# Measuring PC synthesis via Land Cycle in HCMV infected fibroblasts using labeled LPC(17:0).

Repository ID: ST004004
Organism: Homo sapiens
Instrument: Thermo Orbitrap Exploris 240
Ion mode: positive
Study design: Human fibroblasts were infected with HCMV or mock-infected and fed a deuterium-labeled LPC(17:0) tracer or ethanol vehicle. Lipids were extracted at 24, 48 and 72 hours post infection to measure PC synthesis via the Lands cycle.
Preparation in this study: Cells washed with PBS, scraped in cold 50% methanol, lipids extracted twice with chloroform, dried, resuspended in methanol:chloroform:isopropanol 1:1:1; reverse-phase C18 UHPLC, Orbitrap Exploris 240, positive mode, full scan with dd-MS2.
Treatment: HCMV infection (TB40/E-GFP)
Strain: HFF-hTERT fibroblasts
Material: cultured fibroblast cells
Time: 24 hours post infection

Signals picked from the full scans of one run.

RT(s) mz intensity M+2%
442 600.5196 1.5e6 -
442 840.5742 1.4e6 -
442 692.5228 1.2e6 -
443 425.3625 9.5e5 -
443 770.5095 4.7e6 -
444 748.5276 2.9e7 -
444 756.5517 7.6e6 -
444 794.6263 4.6e6 11
444 794.5678 2.0e6 -
444 820.5843 1.6e6 -
444 1482.0874 1.1e6 -
445 734.5692 2.6e8 11
445 772.5848 6.0e7 13
445 834.6004 1.3e7 -
445 716.5589 8.1e6 -
445 796.5848 7.5e6 -
445 757.6213 2.8e6 -
445 720.5809 1.9e6 -
445 934.6378 1.6e6 -
445 1472.0467 1.1e6 -
445 560.5011 3.7e6 -
446 538.5192 2.3e7 8
446 639.6398 4.5e6 -
446 1076.0309 1.9e6 -
446 1448.0472 1.4e6 -
446 684.2025 1.4e6 -
446 625.6238 9.3e5 -
446 724.5276 5.6e7 11
446 520.5086 5.2e7 7
446 718.5743 1.8e7 -
446 746.5101 4.5e6 -
446 502.4981 2.6e6 -
446 704.5577 2.5e6 -
446 742.5738 2.1e6 -
446 1098.0133 1.8e6 -
446 564.5156 1.7e6 -
446 1458.0899 1.3e6 39
446 264.2686 9.9e5 -
446 583.5076 9.8e5 -
447 766.5741 9.0e6 -
447 1484.1050 4.3e6 47
447 1508.0986 2.1e6 -
447 700.5278 1.8e6 -
447 1132.7714 1.7e6 -
447 816.5740 1.5e6 -
447 721.6448 1.4e6 -
447 1320.0784 1.4e6 56
447 1442.0568 1.4e6 58
447 741.5235 1.3e6 -
448 733.6210 5.5e6 -
448 1494.1464 2.9e6 50
448 1544.1603 2.5e6 -
448 783.6369 1.3e6 -
448 1436.0695 1.2e6 -
449 718.5379 4.4e7 -
449 1478.1144 5.7e6 48
449 1500.0968 2.4e6 68
449 763.6259 2.4e6 -
449 798.5394 1.7e6 -
449 783.0681 1.6e6 -
449 681.4840 1.4e6 -
449 1163.3569 1.1e6 -
449 796.5242 9.7e5 -
449 760.5847 1.4e9 12
449 1520.1626 2.2e7 48
449 774.5428 1.2e7 13
449 663.4536 8.2e6 11
449 740.5203 3.3e6 -
449 771.5757 2.4e6 -
449 764.5724 2.2e6 -
449 1534.1164 2.2e6 64
449 680.4796 1.7e6 -
449 1542.1460 1.5e6 -
449 577.5184 1.5e6 -
449 743.5780 1.2e6 -
449 1151.3627 1.1e6 -
450 782.5671 2.7e7 -
450 744.5893 7.8e6 -
450 706.5732 2.3e6 -
450 822.6005 2.1e6 -
450 804.6219 1.4e6 -
450 712.5278 1.3e6 -
450 820.6419 1.2e6 -
451 768.5890 8.0e6 -
451 1571.1837 1.1e6 -
451 1510.1201 5.4e6 44
451 1532.0964 1.0e6 -
452 750.5431 3.9e7 14
452 1265.8453 8.7e6 35
452 792.5899 5.0e6 -
452 772.5250 2.5e6 -
452 746.5971 9.9e5 -
453 1337.8663 3.0e6 36
453 1359.8485 2.0e6 51
453 1287.8279 1.8e6 -
453 1354.8938 1.1e6 -
453 688.5277 9.9e5 -
453 1504.1305 3.1e6 50
454 565.5664 1.4e6 -
454 1291.8619 9.7e5 -
